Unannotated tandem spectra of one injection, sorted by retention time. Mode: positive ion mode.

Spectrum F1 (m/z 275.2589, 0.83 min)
257.2464 100
201.1814 12
258.2424 12
173.1526 12
275.2559 9
173.1212 8
151.1472 8
259.0702 8
111.0736 7
103.0742 7
204.9722 7
237.2217 7
245.0505 7
151.0348 6
121.0591 6
165.0659 6
195.1697 6
216.0043 6

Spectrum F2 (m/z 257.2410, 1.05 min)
257.2449 100
103.0741 12
219.2111 10
187.1683 9
121.0973 8
95.0874 8
237.2191 7
145.1196 6
163.1456 6
215.1985 6
164.1477 6
131.1038 5
117.0926 5
135.1141 5
173.1510 5
97.0666 5
233.2135 5
201.1811 5

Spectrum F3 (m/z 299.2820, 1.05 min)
257.2461 100
275.2556 39
258.2503 23
239.2333 14
109.0988 8
259.2511 8
103.0751 7
276.2580 7
201.1815 6
173.1522 6
123.1154 6
95.0831 6
240.2397 5
137.1305 5
139.1119 5
125.0944 5
111.1146 4
181.1533 4

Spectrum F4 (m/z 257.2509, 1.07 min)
103.0739 100
117.0898 79
219.2060 55
153.1254 38
139.1105 38
187.1671 35
167.1415 34
215.1990 31
163.1447 30
201.1835 28
125.0954 28
111.0786 26
135.1164 26
131.1057 24
145.1211 23
121.0984 23
149.1291 23
101.0570 20

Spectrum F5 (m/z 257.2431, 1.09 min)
257.2453 100
103.0749 33
201.1843 13
117.0894 12
149.1323 11
173.1523 10
187.1668 9
177.1657 9
111.0772 8
107.0845 8
159.1367 8
135.1176 7
125.0959 7
145.1215 7
139.1103 7
95.0880 6
215.1987 6
163.1464 5

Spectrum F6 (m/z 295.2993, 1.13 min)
257.2470 100
275.2564 20
239.2352 14
117.0885 11
135.1148 9
103.0732 7
109.1044 7
221.1157 6
123.1162 5
221.1512 5
119.0875 5
123.1374 5
139.1122 4
181.1650 4
115.0734 4
173.1448 4
219.2129 4
257.0901 4

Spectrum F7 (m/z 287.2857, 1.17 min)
285.2772 100
201.1845 17
103.0755 16
139.1100 14
287.2839 14
229.2126 13
95.0842 13
265.2534 13
135.1168 11
125.0946 10
146.1228 10
117.0897 10
131.1067 9
97.0649 9
149.1264 9
163.1457 9
187.1682 9
145.1235 9

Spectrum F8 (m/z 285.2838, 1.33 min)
103.0735 100
163.1463 47
149.1296 46
215.1994 44
139.1109 40
135.1151 40
187.1666 39
173.1508 39
109.0989 37
125.0948 37
243.2270 37
117.0897 35
265.2507 32
201.1813 31
101.0598 27
167.1435 27
159.1359 26
205.1944 26

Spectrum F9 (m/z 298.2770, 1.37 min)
257.2462 100
258.2497 23
239.2363 21
275.2565 21
276.2633 9
173.1528 8
109.1011 4
95.0887 3
129.0906 3
137.1315 3
221.2263 3
240.2391 3
101.0617 2
103.0755 2
153.1253 2
237.2173 2
259.2541 2
219.2161 2

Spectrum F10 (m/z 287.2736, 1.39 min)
285.2776 100
103.0745 32
139.1115 20
117.0894 18
187.1673 18
243.2301 17
135.1153 14
247.2420 14
216.2060 13
177.1579 13
171.1388 11
109.1009 11
149.1339 11
223.2032 11
188.1731 10
136.1174 9
159.1364 9
201.1822 9

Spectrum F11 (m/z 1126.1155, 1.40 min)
205.0968 100
188.0695 58
922.0095 53
146.0605 18
147.0616 14
206.0996 14
923.0287 12
924.0062 11
130.0648 9
677.9923 8
550.0185 7
211.0974 6
115.0564 6
207.1054 6
848.9444 6
116.0438 5
1011.5249 5
132.0883 5

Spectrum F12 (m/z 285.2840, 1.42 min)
103.0750 100
117.0894 70
163.1464 60
145.1212 58
173.1528 58
107.0842 57
111.0817 55
187.1658 54
153.1251 54
149.1311 51
139.1110 45
125.0951 38
159.1361 38
229.2159 36
215.1978 35
131.1068 35
265.2505 31
181.1556 29

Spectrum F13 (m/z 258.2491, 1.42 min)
258.2487 100
103.0731 90
131.1036 44
117.0881 41
153.1278 40
219.2084 39
139.1110 31
237.2227 30
145.1210 30
167.1393 30
121.0996 29
149.1290 29
95.0872 25
187.1673 24
135.1175 23
159.1385 22
215.2014 21
97.0659 20

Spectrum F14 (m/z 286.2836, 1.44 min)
286.2794 100
103.0749 66
215.1997 55
125.0944 43
145.1199 34
163.1466 32
151.1473 29
187.1708 28
201.1875 28
195.1718 26
149.1336 25
101.0583 25
173.1530 24
117.0882 23
107.0829 23
229.2146 22
135.1169 21
139.1080 20

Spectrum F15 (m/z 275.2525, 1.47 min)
257.2465 100
258.2498 24
275.2543 12
201.1828 10
145.1224 7
163.1483 7
202.0822 7
121.1008 6
139.0604 6
161.0599 6
175.1626 6
257.1476 6
238.1288 6
95.0838 5
198.9628 5
231.9747 5
234.9522 5
215.1989 5

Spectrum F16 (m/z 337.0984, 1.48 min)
211.0484 100
257.2433 100
108.0872 95
175.0337 95
191.0780 95
299.2911 86
331.2048 67

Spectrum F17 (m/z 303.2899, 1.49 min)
285.2760 100
286.2794 11
155.1058 9
202.1896 9
139.1050 8
123.1176 8
183.1751 8
117.0913 8
219.2013 7
258.2232 7
221.2341 7
286.0530 7
138.0611 7
182.1271 7
220.2121 7
247.2311 7
153.1269 5
229.2190 5

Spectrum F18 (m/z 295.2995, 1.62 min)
257.2465 100
239.2339 28
275.2572 24
123.1109 7
157.0855 6
172.1417 5
151.1498 5
121.0942 5
221.2293 5
111.0842 4
153.1263 4
201.1815 4
257.1603 4
275.2090 4
293.2737 4
95.0858 4
118.0679 4
103.0743 4

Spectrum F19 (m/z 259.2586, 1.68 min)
257.2466 100
135.1151 18
117.0876 17
103.0725 16
109.1016 13
187.1681 13
121.1001 10
198.1110 10
153.1338 10
111.0799 9
118.0980 9
95.0867 8
167.1433 8
139.1095 7
149.1332 7
201.1850 7
150.1352 7
97.1019 6

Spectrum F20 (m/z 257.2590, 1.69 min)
103.0747 100
201.1833 75
159.1364 64
117.0899 62
187.1669 61
101.0586 59
139.1102 59
149.1299 54
163.1470 52
129.0910 43
109.0991 42
123.1160 37
167.1419 37
121.0990 36
153.1257 36
177.1618 34
181.1572 33
205.1821 32

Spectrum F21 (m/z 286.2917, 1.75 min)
201.1831 100
187.1654 76
117.0910 72
173.1547 70
163.1492 68
103.0756 67
121.0989 66
149.1316 66
229.2146 59
95.0829 54
159.1398 54
131.1048 52
111.1168 51
139.1128 49
129.0901 48
168.1505 47
97.1005 43
109.1000 43

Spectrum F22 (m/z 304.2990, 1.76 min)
285.2758 100
286.2809 29
111.1134 9
151.0739 8
223.9926 8
159.0852 8
302.2757 8
217.1015 8
229.1579 7
146.1251 7
174.0931 7

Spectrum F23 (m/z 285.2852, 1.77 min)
187.1675 100
109.1012 65
167.1406 62
135.1154 60
125.0951 55
215.2000 55
103.0737 52
117.0902 50
121.1006 49
243.2282 46
97.1015 45
145.1211 43
229.2141 43
139.1108 36
163.1486 36
174.1539 36
123.1171 35
97.0640 32

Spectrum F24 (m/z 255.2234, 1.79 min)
103.0735 100
117.0890 85
159.1359 85
201.1825 73
139.1123 72
177.1581 67
121.1010 56
95.0828 55
219.2050 51
149.1294 50
173.1518 50
97.0638 46
109.1001 45
145.1207 45
153.1260 45
205.1744 45
215.1985 45
127.1114 40

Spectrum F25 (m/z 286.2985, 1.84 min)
111.0799 100
139.1089 94
167.1418 94
149.1311 90
201.1847 84
247.2362 82
145.1203 79
215.1966 74
143.1042 69
103.0751 68
117.0919 66
191.1804 64
125.0961 63
205.1908 63
121.0987 61
173.1528 60
107.0869 58
131.1068 53

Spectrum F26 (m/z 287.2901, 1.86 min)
285.2768 100
201.1816 3
265.2451 3
103.0746 2

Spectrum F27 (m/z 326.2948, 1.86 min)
285.2771 100
286.2816 42
267.2645 27
303.2894 20
109.1003 8
304.2872 7
201.1819 6
173.1526 5
95.0839 5
137.1315 5
107.0849 4
141.1618 4
215.2009 4
268.2689 4
117.0909 4
123.1149 4
187.1624 4
111.1128 4

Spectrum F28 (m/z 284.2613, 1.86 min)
215.1975 100
135.1161 74
187.1679 69
149.1341 60
243.2326 59
131.1039 57
265.2484 55
177.1648 54
111.1134 53
103.0731 52
159.1363 51
163.1438 51
229.2116 44
121.1007 41
247.2454 38
109.1012 37
113.0921 37
111.0752 36

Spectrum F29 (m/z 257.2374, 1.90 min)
103.0747 100
215.2024 50
157.1253 45
117.0891 41
125.0942 36
159.1387 35
97.0647 34
135.1148 31
149.1311 30
201.1825 30
139.1073 27
143.1079 26
131.1144 24
181.1578 24
139.1448 23
153.1287 23
187.1328 23
237.2176 23

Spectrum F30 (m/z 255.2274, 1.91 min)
131.1052 100
117.0910 79
103.0755 73
201.1825 69
173.1501 62
187.1700 60
159.1363 57
237.2202 56
109.0982 47
125.0943 44
145.1214 43
149.1328 41
153.1279 37
181.1542 35
215.2035 32
97.0982 31
221.2192 31
93.0658 27

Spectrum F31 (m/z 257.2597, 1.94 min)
117.0899 100
103.0749 86
149.1340 69
173.1558 66
131.1063 56
135.1172 45
109.1024 38
95.0828 35
237.2180 35
219.2058 31
187.1671 29
215.1976 29
159.1372 28
181.1581 28
217.0313 27
97.1019 26
125.0940 25
153.1271 25

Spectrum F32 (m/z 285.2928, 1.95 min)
103.0746 100
117.0895 99
167.1431 70
163.1446 45
215.1980 45
173.1512 45
125.0941 43
131.1056 43
201.1846 42
123.1160 40
111.0796 39
181.1576 36
135.1173 35
101.0572 32
149.1324 32
216.2009 31
109.1008 29
153.1244 29

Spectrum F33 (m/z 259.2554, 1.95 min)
257.2460 100
103.0740 23
117.0913 20
153.1288 15
95.0854 15
131.1071 14
145.1206 12
159.1332 11
107.0876 10
173.1475 9
175.0073 9
143.1055 9
178.1697 9
126.1360 8
144.0990 8
187.1640 8
188.0745 8
196.2155 8

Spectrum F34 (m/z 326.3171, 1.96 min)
285.2774 100
303.2866 18
267.2661 15
286.2803 13
304.2881 7
109.1013 6
111.1130 5
249.2513 4
123.1152 4
215.2024 3
287.2793 3
167.1434 3
187.1749 3
139.1113 3
155.1769 3
135.1146 3
125.1302 2
223.2019 2

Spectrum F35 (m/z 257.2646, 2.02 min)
103.0738 100
117.0893 47
139.1119 43
187.1674 40
201.1821 39
153.1270 37
109.0998 35
159.1370 29
107.0837 27
145.1199 25
111.0779 24
173.1535 24
143.1031 23
112.0817 23
135.1143 22
163.1459 22
209.1894 22
229.2332 22

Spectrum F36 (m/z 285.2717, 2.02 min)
139.1107 100
117.0902 96
103.0748 84
215.2001 72
173.1517 65
243.2291 61
283.1525 61
125.0944 56
187.1671 54
157.1228 52
111.1166 49
153.1251 44
181.1578 44
195.1738 43
201.1817 43
229.2112 43
145.1222 36
248.2406 35

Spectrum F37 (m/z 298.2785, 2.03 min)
257.2457 100
275.2564 24
258.2497 22
239.2346 17
259.2550 5
109.1026 5
219.2058 4
151.1497 4
173.1512 4
205.1821 3
222.2307 3
149.1330 3
159.1359 3
240.2356 3
139.1134 3
115.0521 2
153.1304 2
155.1825 2

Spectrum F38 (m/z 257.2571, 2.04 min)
103.0735 100
117.0901 88
145.1206 54
149.1329 52
101.0571 42
159.1392 40
95.0870 38
177.1619 34
97.0635 31
173.1516 31
129.0961 29
205.1763 29
111.1156 28
115.0718 28
125.0950 28
187.1697 28
135.1159 28
237.2195 25

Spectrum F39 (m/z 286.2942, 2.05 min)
117.0891 100
145.1195 81
149.1339 73
103.0751 67
229.2129 66
135.1142 60
101.0611 59
131.1060 55
167.1433 55
139.1089 49
201.1857 43
177.1611 42
243.2304 37
265.2553 35
265.0373 30
129.0916 29
223.1975 29
229.1519 29

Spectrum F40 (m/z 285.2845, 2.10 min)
201.1821 100
139.1083 97
117.0867 94
159.1345 89
103.0745 86
187.1687 83
283.1518 82
153.1264 77
247.2336 68
229.2104 65
145.1211 62
101.0596 58
149.1339 58
173.1513 58
177.1533 58
121.0984 57
157.1203 57
243.2263 55

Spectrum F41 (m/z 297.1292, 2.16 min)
257.2450 100
239.2370 74
275.2572 24
240.2365 18
276.2585 14
258.2525 13
221.2237 13
295.1320 8
257.2972 7
279.1443 6
99.0808 6
95.0925 6
297.1315 6
165.1630 5
167.0669 5
220.1145 5
110.1035 5
220.0202 5

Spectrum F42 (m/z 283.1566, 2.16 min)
103.0738 100
163.1405 79
121.1002 75
125.0953 68
187.1675 64
109.0995 57
216.2002 56
149.1326 47
229.2136 40
247.2428 40
257.0613 39
191.1816 38
243.2308 38
231.1123 36
131.1076 35
167.1436 35
201.1962 35
265.1440 35

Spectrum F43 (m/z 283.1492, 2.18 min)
103.0734 100
247.2424 47
201.1823 44
281.1337 43
101.0586 39
195.1717 38
149.1301 38
131.1030 36
209.1885 35
135.1163 32
117.0871 29
153.1234 29
202.1885 29
233.2087 28
283.1489 27
111.1169 26
139.1111 26
145.1223 26

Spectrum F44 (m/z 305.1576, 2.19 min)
305.1570 100
137.0583 37
285.2759 30
303.2819 15
303.0886 12
110.0660 10
152.0615 9
126.0958 9
209.1118 9
138.0655 9
204.1335 9
244.1519 9
285.1691 9
167.0618 8
179.0731 8
142.1202 8
174.0748 7
195.1753 7

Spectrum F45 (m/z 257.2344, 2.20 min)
103.0754 100
173.1535 61
111.0778 57
219.2040 53
107.0839 42
117.0893 39
153.1238 36
201.1827 34
163.1465 32
121.0985 31
125.0947 31
159.1368 29
205.1775 27
213.9173 26
135.1032 24
95.0857 23
157.1228 22
139.1119 21

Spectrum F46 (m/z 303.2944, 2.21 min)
137.0595 100
285.2793 49
273.1104 21
94.0401 14
179.0695 13
286.2818 12
199.1758 11
122.0345 10
109.1003 9
169.0464 9
138.0600 9
251.1603 9
167.0644 9
248.1884 9
170.0742 8
177.1653 8
187.1681 8
241.0830 8

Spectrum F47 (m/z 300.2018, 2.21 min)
257.2462 100
258.2507 28
275.2554 18
239.2346 15
137.0578 15
117.0895 10
285.2767 9
103.0748 7
276.2608 7
94.0427 6
187.1638 6
122.0339 5
139.1134 5
109.1009 5
95.0858 5
137.1329 4
159.1355 4
101.0589 4

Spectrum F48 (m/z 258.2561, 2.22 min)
103.0742 100
135.1154 76
117.0889 75
145.1229 68
104.0779 44
215.2016 44
219.2067 44
173.1517 40
177.1617 40
201.1855 38
121.0980 36
97.1004 35
223.8231 33
149.1296 32
159.1349 31
224.1624 31
243.1279 31
89.0593 29

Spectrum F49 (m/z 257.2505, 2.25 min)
103.0747 100
145.1199 55
159.1349 55
117.0890 52
173.1518 50
237.2202 50
131.1047 46
97.0997 43
97.0654 42
139.1093 42
111.0422 41
255.1214 41
149.1319 40
111.0779 37
154.1292 36
219.2023 36
123.1138 35
153.1270 35

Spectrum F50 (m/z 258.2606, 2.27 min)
103.0751 100
125.0971 85
117.0923 76
111.0783 62
143.1055 39
219.2113 38
218.0341 33
241.1046 32
145.1270 30
241.0768 30
233.2177 29
101.0566 28
109.0973 28
126.1005 28
140.1079 28
156.1424 28
195.1808 28
139.1494 27

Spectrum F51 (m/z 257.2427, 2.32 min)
257.2461 100
117.0885 23
103.0751 20
159.1354 19
149.1299 17
145.1221 16
121.0994 14
125.0949 13
135.1156 12
101.0589 10
237.2397 10
219.2122 8
255.1205 6
237.2182 6
97.0666 6
116.0758 6
183.0673 6
220.2149 6

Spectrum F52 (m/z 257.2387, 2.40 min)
95.0863 100
219.2056 85
145.1194 77
135.1152 74
215.1968 69
103.0734 66
149.1314 62
105.0334 41
117.0897 41
173.1556 41
113.0964 39
188.1719 39
153.0893 38
163.1297 38
124.1211 36
125.1332 36
133.0864 36
181.1535 36

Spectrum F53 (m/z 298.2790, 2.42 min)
257.2471 100
258.2478 27
275.2536 24
239.2349 13
173.1526 9
276.2625 9
240.2479 7
111.0778 5
131.1066 5
195.1780 4
177.1626 4
141.1700 4
123.1134 4
143.0936 4
219.2007 4
260.2630 4
163.1418 4
258.1655 4

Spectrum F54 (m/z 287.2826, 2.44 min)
285.2768 100
103.0755 23
145.1228 15
153.1283 13
149.1302 13
215.2024 11
216.2051 10
163.1432 10
111.1176 9
135.1173 9
181.1578 9
107.0843 9
173.1541 9
187.1660 9
167.1422 8
111.0830 8
159.1380 7
189.1754 7

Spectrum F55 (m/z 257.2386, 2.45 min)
117.0894 100
131.1061 90
103.0741 86
237.2209 85
201.1828 81
125.0950 68
173.1498 64
187.1709 62
163.1451 56
111.1114 55
215.1964 53
109.0991 51
118.0895 48
121.0964 45
188.1759 45
111.0804 38
191.1617 38
110.1077 36

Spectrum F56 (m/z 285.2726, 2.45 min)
285.2762 100
283.1491 35
191.1788 17
131.1052 13
117.0902 12
205.1823 12
103.0755 11
125.0922 11
219.1924 11
135.1132 10
265.2526 10
145.1208 10
149.1315 10
159.1361 9
187.1663 9
248.2480 9
215.2009 9
139.1082 9

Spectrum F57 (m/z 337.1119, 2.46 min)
95.0809 100
238.1145 100
319.1629 100
316.1191 95
335.1591 95
111.0485 91
211.0512 91
140.0492 86
193.0618 86
247.1278 86
294.9819 86
313.2025 86
335.1933 73

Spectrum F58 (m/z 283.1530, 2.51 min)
281.1341 100
173.1517 61
187.1675 54
205.1887 47
155.0612 41
265.1398 39
103.0737 38
123.1173 38
180.0696 33
265.2507 33
153.1248 31
145.1221 30
117.0926 29
181.1570 29
104.0779 28
111.0776 28
177.1639 28
215.1957 26

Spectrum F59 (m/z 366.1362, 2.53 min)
366.1385 100
165.0889 28
364.1524 28
364.2142 28
138.0564 26
159.0827 26
346.1949 26
193.0452 25
322.2603 24
155.0116 22
202.1046 22
297.1644 22
318.6763 22
349.1300 22

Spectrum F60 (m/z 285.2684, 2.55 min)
283.1494 100
103.0757 54
215.1961 45
149.1339 40
117.0878 38
243.2303 36
125.0954 29
201.1813 29
187.1698 28
135.1166 27
265.2549 27
244.2305 27
265.1440 27
177.1520 25
229.2201 25
109.0989 25
173.1493 25
163.1512 24

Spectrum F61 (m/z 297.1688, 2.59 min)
257.2458 100
275.2552 26
239.2351 15
258.2487 14
103.0731 10
95.0848 7
279.1334 6
258.0218 5
240.1024 5
295.1533 5
123.0778 5
207.0612 5
245.1217 5
89.0594 4
149.1326 4
160.0773 4
193.1355 4
201.1843 4

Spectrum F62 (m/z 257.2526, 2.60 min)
103.0745 100
117.0883 85
109.1015 83
173.1536 83
113.0943 74
139.1131 74
163.0720 69
111.0799 65
237.2245 65
201.1814 63
159.1376 57
215.1998 57
125.0984 50
130.0943 50
145.1008 50
132.1135 48
187.1685 44
126.1315 43

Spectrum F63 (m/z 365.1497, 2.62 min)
252.9659 100
249.0621 93
199.0862 89
249.2860 89
356.7356 89
280.1354 85
111.0779 81
139.1143 81
181.0501 81
329.1490 81
323.1499 78
116.0566 74
232.0958 74
319.1629 74
251.0942 70
258.1209 70
274.1184 70
327.1148 70

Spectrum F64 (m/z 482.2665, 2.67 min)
482.2604 100
203.0017 25
285.2787 24
221.0892 22
282.0787 21
479.9938 20
207.0898 19
480.5428 19
147.0447 18
464.1882 18
268.0756 17
267.1584 16
169.0438 16
182.0144 16
245.0787 16
340.1806 16
381.2547 16
433.2506 16

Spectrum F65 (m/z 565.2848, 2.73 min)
565.2802 100
547.3261 12
265.1665 7
548.3312 7
293.1303 7
323.1422 7
267.1526 6
337.1039 6
343.1016 5
563.1303 5
177.1122 5
167.0723 5
221.0800 5
133.0862 4
249.1104 4
355.8570 4
366.1391 4
393.1982 4

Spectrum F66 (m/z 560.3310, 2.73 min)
560.3256 100
543.3005 79
544.3041 33
181.0515 21
349.1892 18
99.0431 17
133.0830 13
505.1425 10
300.8599 10
301.0876 10
305.1638 10
535.9805 10
168.9583 9
171.1361 9
227.1787 9
251.9925 9
281.1242 9
285.1286 9

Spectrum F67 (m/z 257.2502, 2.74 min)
257.2464 100
103.0748 15
111.0773 14
117.0891 14
115.0749 12
145.1194 9
219.2129 9
97.0993 8
125.1282 8
139.1128 8
125.0925 7
237.2182 7
123.1171 7
173.1535 7
111.1185 7
163.1475 6
255.1173 6
131.1048 6

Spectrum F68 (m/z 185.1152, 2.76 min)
185.1131 100
159.9675 13
105.9339 11
141.9557 8
133.0589 7
98.9621 7
145.9209 7
163.9389 7
165.0915 6
169.0768 6
123.1203 6
125.0954 6
127.0778 6
128.9493 6
151.0764 6
97.9697 6
171.0999 6
119.9461 5

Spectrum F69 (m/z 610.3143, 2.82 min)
610.3177 100
608.3823 77
591.3525 54
107.0500 37
608.3043 36
267.1609 35
365.1308 35
325.1970 34
268.1529 32
547.2849 30
607.8993 29
99.0452 27
287.1501 27
181.0474 26
282.3326 26
184.0721 25
307.1693 25
366.1357 25

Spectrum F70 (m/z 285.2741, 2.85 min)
285.2773 100
103.0737 23
163.1460 21
117.0899 19
201.1834 15
125.0928 10
283.1467 10
123.1175 10
145.1247 9
247.2434 9
153.1274 9
183.1010 9
243.2297 9
97.0980 9
143.1031 9
205.1960 8
111.0791 8
109.1011 7

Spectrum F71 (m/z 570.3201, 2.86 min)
440.6772 100
125.1332 93
182.0690 86
201.0799 86
267.2737 86
225.0115 82
242.0935 82
307.1568 82
163.1274 79
252.0401 79
239.1452 75
267.1642 75
285.2732 75
325.1471 75
229.1459 71
361.1727 71
362.1028 71
382.2141 71

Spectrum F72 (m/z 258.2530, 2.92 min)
256.2333 100
225.1506 89
237.2254 86
103.0744 80
149.1316 74
173.1736 74
252.0686 74
256.1570 74
150.1395 71
167.1518 71
139.1190 66
173.1553 66
183.1965 66
191.1796 66
229.0858 66
159.1386 63
188.1732 63
193.1226 63

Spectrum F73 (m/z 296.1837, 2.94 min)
257.2448 100
239.2343 53
275.2564 16
258.2504 15
240.2357 12
163.0720 12
277.1816 11
95.0842 9
279.1313 7
177.1111 7
96.0897 7
238.1072 6
296.1847 6
107.0829 6
285.1725 6
110.1015 6
133.0645 6
139.0487 6

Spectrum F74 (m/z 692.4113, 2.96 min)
692.4053 100
675.3773 67
676.3825 24
181.0475 15
221.1379 9
409.2068 9
111.0444 9
177.1125 9
224.0880 9
227.0921 9
248.0382 9
193.0674 8
280.1553 8
309.1632 8
379.2542 8
531.6082 8
305.1552 8
479.2101 8

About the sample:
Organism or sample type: Homo sapiens
Instrument: maXis
Study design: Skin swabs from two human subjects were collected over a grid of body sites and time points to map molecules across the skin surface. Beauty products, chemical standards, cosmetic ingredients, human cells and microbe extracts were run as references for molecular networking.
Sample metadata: material: skin swab
Dataset: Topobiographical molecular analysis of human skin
